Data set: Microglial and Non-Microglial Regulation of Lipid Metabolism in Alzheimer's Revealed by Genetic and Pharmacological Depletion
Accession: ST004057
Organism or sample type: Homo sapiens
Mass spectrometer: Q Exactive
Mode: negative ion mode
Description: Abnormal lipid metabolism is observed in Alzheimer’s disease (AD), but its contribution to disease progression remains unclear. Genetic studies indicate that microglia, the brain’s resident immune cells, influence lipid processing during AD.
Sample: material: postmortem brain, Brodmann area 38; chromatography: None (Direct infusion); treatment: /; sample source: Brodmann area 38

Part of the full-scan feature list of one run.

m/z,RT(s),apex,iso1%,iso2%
730.496,81,2.3e4,-,-
756.375,83,2.3e4,-,-
586.859,83,2.1e4,-,-
828.569,83,4.5e4,-,-
759.495,83,4.0e4,-,-
768.950,83,3.3e4,-,-
552.268,83,2.9e4,-,-
890.593,84,2.5e4,92,-
743.536,84,3.4e4,-,-
593.404,84,3.1e4,-,-
764.003,84,3.0e4,-,-
758.930,85,3.1e4,-,-
741.935,85,2.7e4,-,-
618.875,85,3.6e4,-,-
558.061,85,3.6e4,-,-
994.934,85,3.4e4,-,-
588.502,85,3.3e4,-,-
566.518,85,3.0e4,-,-
754.568,85,2.8e4,-,-
808.562,85,2.7e4,-,-
578.296,86,3.3e4,-,-
743.435,86,3.3e4,-,-
551.185,86,2.9e4,-,-
658.943,87,3.7e4,-,-
664.342,87,2.5e4,-,-
607.883,88,4.1e4,-,-
604.358,88,3.5e4,-,-
871.562,88,3.5e4,-,-
867.509,88,3.3e4,-,-
587.366,89,3.9e4,-,-
661.540,89,3.8e4,-,-
586.859,89,3.2e4,-,-
766.389,89,3.0e4,-,-
781.527,89,4.5e4,-,-
756.511,90,3.9e4,-,-
872.833,90,3.6e4,-,-
845.639,90,3.4e4,-,-
684.581,90,3.1e4,-,-
692.461,91,2.8e4,-,-
572.210,91,2.8e4,-,-
577.449,91,2.3e4,-,-
766.564,91,3.4e4,-,-
634.942,91,3.1e4,-,-
603.317,92,4.3e4,-,-
575.249,92,3.4e4,-,-
854.575,92,3.2e4,-,-
804.948,92,4.2e4,-,-
793.495,92,3.9e4,-,-
580.860,92,3.7e4,-,-
943.796,92,3.5e4,-,-
712.435,92,3.2e4,-,-
773.487,92,2.9e4,-,-
593.403,92,2.9e4,-,-
627.554,92,2.8e4,-,-
826.553,93,4.4e4,-,-
714.465,93,3.3e4,-,-
813.576,95,4.4e4,-,-
824.570,95,4.2e4,-,-
788.498,95,3.9e4,-,-
843.426,95,3.5e4,-,-
581.509,95,4.4e4,-,-
890.924,95,3.5e4,-,-
724.443,95,3.2e4,-,-
673.388,95,3.2e4,-,-
976.775,95,3.2e4,-,-
903.598,95,2.5e4,-,-
699.973,96,4.2e4,-,-
576.281,96,3.2e4,-,-
844.598,96,3.0e4,-,-
629.541,96,2.8e4,-,-
721.515,96,2.8e4,-,-
736.387,97,3.7e4,-,-
842.539,97,3.5e4,-,-
596.466,97,4.0e4,-,-
577.450,97,3.7e4,-,-
827.556,98,4.2e4,-,-
732.475,98,3.4e4,-,-
617.867,98,3.4e4,-,-
640.943,98,2.8e4,-,-
593.231,102,2.7e4,-,-
587.366,102,4.3e4,-,-
785.510,102,4.2e4,-,-
724.443,102,4.1e4,-,-
870.551,102,3.8e4,-,-
608.279,102,3.7e4,-,-
788.574,102,3.7e4,-,-
603.266,102,3.5e4,-,-
877.620,103,4.3e4,-,-
723.450,103,3.9e4,-,-
820.540,103,3.8e4,-,-
915.580,103,3.7e4,-,-
771.529,103,3.6e4,-,-
710.966,103,3.5e4,-,-
570.335,103,3.5e4,-,-
684.938,103,3.5e4,-,-
808.562,103,3.4e4,-,-
844.598,103,3.2e4,-,-
868.596,104,4.1e4,-,-
954.833,104,3.7e4,-,-
592.860,104,3.6e4,-,-
956.559,104,3.3e4,-,-
959.917,104,3.2e4,-,-
708.940,104,4.2e4,-,-
871.562,104,3.9e4,-,-
773.546,104,3.2e4,-,-
580.860,106,3.2e4,-,-
745.551,106,3.4e4,-,-
827.556,107,3.4e4,-,-
773.486,107,3.3e4,-,-
704.953,107,3.2e4,-,-
620.860,107,4.3e4,-,-
943.796,108,4.1e4,-,-
577.436,108,4.1e4,-,-
629.541,108,4.0e4,-,-
984.817,109,4.1e4,-,-
976.415,109,3.3e4,-,-
781.527,110,4.4e4,-,-
551.184,110,4.1e4,-,-
583.467,110,4.0e4,-,-
592.305,110,4.0e4,-,-
785.509,110,3.7e4,-,-
943.419,110,4.2e4,-,-
722.464,110,3.9e4,-,-
673.388,110,3.6e4,-,-
743.536,111,4.4e4,-,-
956.559,111,3.8e4,-,-
715.320,111,3.6e4,-,-
684.535,111,3.5e4,-,-
909.418,111,3.4e4,-,-
983.838,111,3.7e4,-,-
684.938,113,4.0e4,-,-
586.858,113,4.4e4,84,-
700.478,113,4.4e4,-,-
778.895,113,4.1e4,-,-
577.450,113,3.5e4,-,-
565.533,114,4.2e4,-,-
794.943,114,4.4e4,-,-
708.939,114,4.3e4,-,-
728.898,114,4.3e4,-,-
603.317,114,4.2e4,-,-
766.564,114,4.0e4,-,-
802.951,114,3.8e4,-,-
750.475,115,4.3e4,-,-
627.446,115,3.7e4,-,-
867.510,115,4.0e4,-,-
586.226,115,3.7e4,-,-
723.450,115,3.6e4,-,-
820.540,115,3.4e4,-,-
630.954,115,3.3e4,-,-
956.915,116,4.4e4,-,-
740.935,116,4.2e4,-,-
659.445,116,3.6e4,-,-
582.373,118,3.8e4,-,-
976.415,118,3.1e4,-,-
608.279,119,3.6e4,-,-
577.250,119,3.5e4,-,-
994.934,119,3.2e4,-,-
943.795,120,4.5e4,-,-
778.895,120,4.1e4,-,-
926.418,120,3.9e4,-,-
708.931,120,3.6e4,-,-
880.506,120,3.5e4,-,-
670.953,122,4.0e4,-,-
771.528,122,3.4e4,-,-
678.902,122,4.5e4,-,-
659.445,122,4.1e4,-,-
788.499,122,4.1e4,-,-
581.509,122,4.0e4,-,-
877.620,122,3.9e4,-,-
596.466,122,3.9e4,-,-
596.351,122,3.6e4,-,-
723.490,122,3.6e4,-,-
929.541,122,3.5e4,-,-
601.946,123,4.4e4,-,-
715.320,123,4.0e4,-,-
855.495,123,3.5e4,-,-
734.935,123,3.1e4,-,-
683.495,123,3.0e4,-,-
954.834,123,4.2e4,-,-
744.511,123,3.7e4,-,-
856.563,123,3.6e4,-,-
870.550,125,4.3e4,-,-
909.921,125,3.8e4,-,-
927.928,125,3.2e4,-,-
676.437,125,4.4e4,-,-
626.440,125,4.3e4,-,-
919.830,125,4.1e4,-,-
661.540,125,2.9e4,-,-
840.525,126,2.7e4,-,-
673.388,127,3.8e4,-,-
582.374,127,3.7e4,-,-
777.505,127,3.0e4,-,-
976.415,128,3.9e4,-,-
718.460,128,3.1e4,-,-
607.884,129,4.1e4,-,-
844.600,129,3.1e4,-,-
802.951,129,2.9e4,-,-
919.830,129,4.1e4,-,-
926.419,130,4.5e4,-,-
645.906,130,4.3e4,-,-
